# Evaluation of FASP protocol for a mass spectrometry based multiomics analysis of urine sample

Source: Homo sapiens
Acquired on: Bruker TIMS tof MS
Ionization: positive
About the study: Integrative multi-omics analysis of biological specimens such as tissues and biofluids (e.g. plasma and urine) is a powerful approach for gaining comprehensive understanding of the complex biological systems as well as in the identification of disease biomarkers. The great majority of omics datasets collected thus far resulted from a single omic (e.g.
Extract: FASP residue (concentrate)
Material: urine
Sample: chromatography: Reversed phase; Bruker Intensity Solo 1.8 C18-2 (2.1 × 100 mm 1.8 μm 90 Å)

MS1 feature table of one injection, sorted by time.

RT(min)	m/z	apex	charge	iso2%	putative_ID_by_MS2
6.53	276.126	1.4e4	1	-
6.55	258.169	1.3e4	-	-	CAR 6:1, C13H23NO4 [M+H]+
6.56	314.170	1.6e4	1	-	C14H24N3O5+
6.57	325.175	1.8e4	-	-
6.58	263.138	6.6e4	1	2
6.58	70.065	1.9e4	1	-
6.58	393.151	1.3e4	1	-
6.59	341.169	1.4e5	1	4
6.59	433.264	1.4e4	1	-
6.59	525.192	1.3e4	1	7
6.60	197.128	1.8e4	-	-
6.63	338.086	8.1e4	1	-
6.65	330.190	2.1e4	-	-	CAR 9:2;O2, C16H27NO6 [M+H]+
6.67	292.157	6.9e4	1	6
6.68	195.087	3.4e4	1	-
6.68	316.120	3.0e4	1	6
6.69	388.253	2.9e4	1	4
6.69	371.226	2.6e4	1	4
6.70	393.208	1.8e4	-	-
6.71	377.141	1.2e4	1	-
6.72	459.128	1.4e4	1	8
6.75	302.195	7.5e4	1	3
6.78	318.226	1.2e4	1	-	CAR 9:0;O, C16H31NO5 [M+H]+
6.78	316.211	1.9e4	1	-
6.78	347.123	1.5e4	1	-
6.80	243.133	5.6e4	1	3	C11H19N2O4+
6.82	560.994	1.1e5	3	-
6.83	840.988	2.4e4	2	-
6.83	394.243	1.6e4	1	-
6.84	438.233	5.6e4	1	4
6.84	263.102	2.0e4	1	-
6.85	332.206	3.3e4	1	4	CAR 9:1;O2, C16H29NO6 [M+H]+
6.86	260.185	3.7e4	1	2	C13H26NO4+
6.87	432.279	2.6e4	1	4
6.87	437.234	1.2e4	-	-
6.89	415.252	1.3e4	1	-
6.92	265.117	7.8e5	1	-
6.92	265.577	2.1e4	-	-
6.93	130.049	7.9e5	-	-	C5H8NO3+
6.93	84.044	2.4e5	1	-
6.93	248.091	2.3e5	-	-
6.93	101.071	4.4e4	-	-	C4H9N2O+
6.93	91.054	4.2e4	1	-	C7H7+
6.95	56.049	1.3e4	-	-
6.96	129.065	1.2e5	-	-
6.96	319.164	1.1e5	1	2
6.96	102.055	1.2e4	-	-
6.97	247.107	1.4e5	1	-
6.97	147.076	8.6e4	-	-	C5H10N2O3 [M+H]+
6.97	219.112	4.3e4	1	2	C12H15N2O2+
6.97	249.094	3.7e4	1	3
6.97	267.123	3.0e4	-	-
6.98	136.075	8.7e4	-	-	C8H10NO+
6.98	131.053	4.6e4	1	-
6.98	83.060	2.9e4	-	-
6.98	130.064	2.4e4	-	-
6.98	529.227	2.3e4	1	7	C26H33N4O8+
6.98	220.096	1.6e4	1	-
6.99	551.209	3.8e4	1	7	C26H32N4NaO8+
7.00	287.099	2.6e5	1	2
7.00	337.175	5.5e4	1	-
7.00	339.190	1.4e4	1	-
7.01	956.531	2.2e4	2	-
7.03	638.023	2.3e4	3	-
7.05	53.038	5.7e4	1	-
7.05	50.015	4.2e4	-	-
7.05	51.023	3.6e4	1	-
7.06	180.065	6.5e5	1	1	C9H10NO3+
7.06	105.033	2.9e5	1	-
7.06	202.047	1.8e5	1	1
7.06	77.038	7.1e4	1	-
7.06	223.096	1.5e4	1	-
7.06	53.002	1.4e4	-	-
7.07	243.133	1.7e4	1	-	C11H19N2O4+
7.07	297.087	1.4e4	1	6
7.07	340.101	2.2e4	1	-	C15H18NO8+
7.08	476.305	1.7e4	1	6
7.08	328.102	1.7e4	-	-
7.11	272.184	2.6e5	1	2	CAR 7:1, C14H25NO4 [M+H]+
7.15	279.133	6.2e4	1	2
7.15	319.125	3.3e4	-	-
7.19	433.235	3.9e4	1	5
7.19	344.205	3.8e4	1	-	CAR 10:2;O2, C17H29NO6 [M+H]+
7.19	312.216	2.9e4	1	3	CAR 10:2, C17H29NO4 [M+H]+
7.19	252.086	2.0e4	1	-	C12H14NO5+
7.20	316.211	2.7e4	1	-	CAR 9:1;O, C16H29NO5 [M+H]+
7.22	177.054	5.2e4	1	-
7.23	283.114	3.6e4	1	-
7.23	520.331	1.9e4	1	6
7.26	243.122	1.6e4	-	-
7.27	335.159	2.5e4	1	-
7.31	449.198	2.2e4	-	-
7.32	304.211	1.4e5	1	3
7.32	304.128	1.2e5	1	3
7.32	130.065	2.7e4	1	-	C9H8N+
7.32	326.110	2.3e4	-	-
7.34	272.185	2.6e4	1	-	CAR 7:1, C14H25NO4 [M+H]+
7.36	261.144	1.2e4	1	-
7.37	267.130	1.2e4	1	-
7.38	330.226	3.3e4	1	-	CAR 10:1;O, C17H31NO5 [M+H]+
7.39	284.185	3.6e4	1	-	CAR 8:2, C15H25NO4 [M+H]+
7.39	225.109	2.5e4	1	-
7.39	564.357	1.2e4	1	8
7.41	480.185	1.8e4	1	-
7.42	245.149	2.0e4	1	-	C11H21N2O4+
7.44	264.159	2.5e4	1	-
7.44	297.143	1.4e4	-	-
7.46	346.221	3.3e4	1	3
7.46	332.242	2.6e4	1	-	CAR 10:0;O, C17H33NO5 [M+H]+
7.46	462.232	1.8e4	1	6
7.48	712.414	3.2e4	2	-
7.48	211.143	3.1e4	-	-
7.49	344.242	1.5e5	1	3	CAR 11:1;O, C18H33NO5 [M+H]+
7.50	272.185	5.4e4	1	-	CAR 7:1, C14H25NO4 [M+H]+
7.52	342.226	1.4e5	1	-
7.53	336.143	1.9e4	1	-
7.53	372.237	1.3e4	1	-
7.54	381.117	1.7e4	-	-
7.56	302.195	4.9e4	1	3	CAR 8:1;O, C15H27NO5 [M+H]+
7.57	319.125	1.6e4	1	6	C14H20N2NaO5+
7.58	827.956	3.2e4	2	-
7.58	396.167	2.2e4	1	6
7.59	552.307	1.5e4	3	-
7.60	297.144	2.1e4	1	-	C14H21N2O5+
7.62	456.240	1.4e4	1	-
7.63	61.039	1.4e4	-	-
7.64	307.078	3.1e4	1	-
7.64	249.075	1.8e4	1	-	C13H13O5+
7.65	266.101	3.1e4	1	-
7.65	130.049	1.6e4	-	-	C5H8NO3+
7.66	413.149	1.3e4	2	-
7.70	453.342	5.6e4	1	5
7.70	403.156	1.3e4	1	-
7.71	274.200	1.6e5	1	3
7.74	328.211	2.0e4	1	-	CAR 10:2;O, C17H29NO5 [M+H]+
7.74	176.070	1.7e4	1	-	C10H10NO2+
7.75	203.109	1.8e4	1	7
7.75	220.136	1.5e4	1	7	C10H22NO2S+
7.77	283.128	1.8e4	-	-
7.79	257.149	7.7e4	1	3
7.82	330.226	5.4e4	1	3	CAR 10:1;O, C17H31NO5 [M+H]+
7.82	241.203	1.8e4	2	-
7.88	449.230	1.3e4	1	6
7.91	218.211	2.7e4	1	-	C12H28NO2+
7.93	332.242	2.1e4	1	-	CAR 10:0;O, C17H33NO5 [M+H]+
7.94	267.137	1.4e4	1	-
7.98	286.200	6.5e5	1	3	CAR 8:1, C15H27NO4 [M+H]+
7.98	374.252	2.8e4	1	-
7.98	227.127	1.9e4	1	-
7.99	507.239	3.7e4	1	-
7.99	285.147	2.0e4	1	-
8.01	269.149	1.9e4	1	-	C13H21N2O4+
8.03	328.210	1.8e4	1	-	CAR 10:2;O, C17H29NO5 [M+H]+
8.11	267.122	1.8e4	1	-	C14H19O5+
8.13	374.252	2.7e4	1	5	CAR 12:1;O2, C19H35NO6 [M+H]+
8.15	271.164	3.7e4	-	-
8.16	289.115	1.7e4	-	-
8.18	288.216	1.0e5	1	3
8.19	191.070	3.7e4	-	-	C11H11O3+
8.19	298.200	2.2e4	1	-	CAR 9:2, C16H27NO4 [M+H]+
8.20	330.226	1.4e5	1	3
8.20	259.164	1.5e4	1	-	C12H23N2O4+
8.22	267.132	2.6e4	-	-
8.22	356.242	2.4e4	1	-	CAR 12:2;O, C19H33NO5 [M+H]+
8.22	239.138	2.4e4	1	-
8.22	297.111	2.3e4	-	-
8.23	400.268	5.1e4	1	-
8.25	197.080	1.9e4	-	-	C10H13O4+
8.25	509.161	1.3e4	1	-
8.27	701.491	5.8e4	1	10
8.27	402.283	2.3e4	1	4
8.27	416.314	1.7e4	1	-
8.28	340.258	2.3e5	2	-
8.28	679.509	1.6e5	1	10
8.28	315.121	3.4e4	1	-
8.28	407.162	1.3e4	1	-
8.29	379.210	1.6e4	1	-
8.30	312.216	8.3e4	1	2
8.30	293.137	3.2e4	-	-
8.31	308.184	9.3e4	1	-
8.35	371.169	4.3e4	1	3
8.35	231.158	3.4e4	1	-
8.35	389.179	2.8e4	-	-	C18H29O9+
8.35	195.137	2.7e4	1	-	C12H19O2+
8.35	407.190	2.4e4	1	-	C18H31O10+
8.35	213.148	1.4e4	1	-
8.36	288.216	7.3e4	1	-
8.36	429.172	3.9e4	1	5
8.38	300.216	5.6e5	1	3	CAR 9:1, C16H29NO4 [M+H]+
8.39	241.143	1.8e4	1	-	C13H21O4+
8.41	475.245	7.4e4	1	5
8.44	330.226	5.4e4	-	-	CAR 10:1;O, C17H31NO5 [M+H]+
8.44	593.331	1.6e4	1	-
8.46	365.191	2.1e4	1	11
8.47	331.226	2.0e4	-	-	C21H31O3+
8.48	595.346	8.1e4	1	8
8.49	170.059	1.6e5	1	-
8.49	245.091	6.2e4	1	-	C13H13N2O3+
8.52	271.164	1.1e5	1	-	FA 8:1 amide of glutamine, C13H22N2O4 [M+H]+
8.52	130.049	1.8e4	-	-	C5H8NO3+
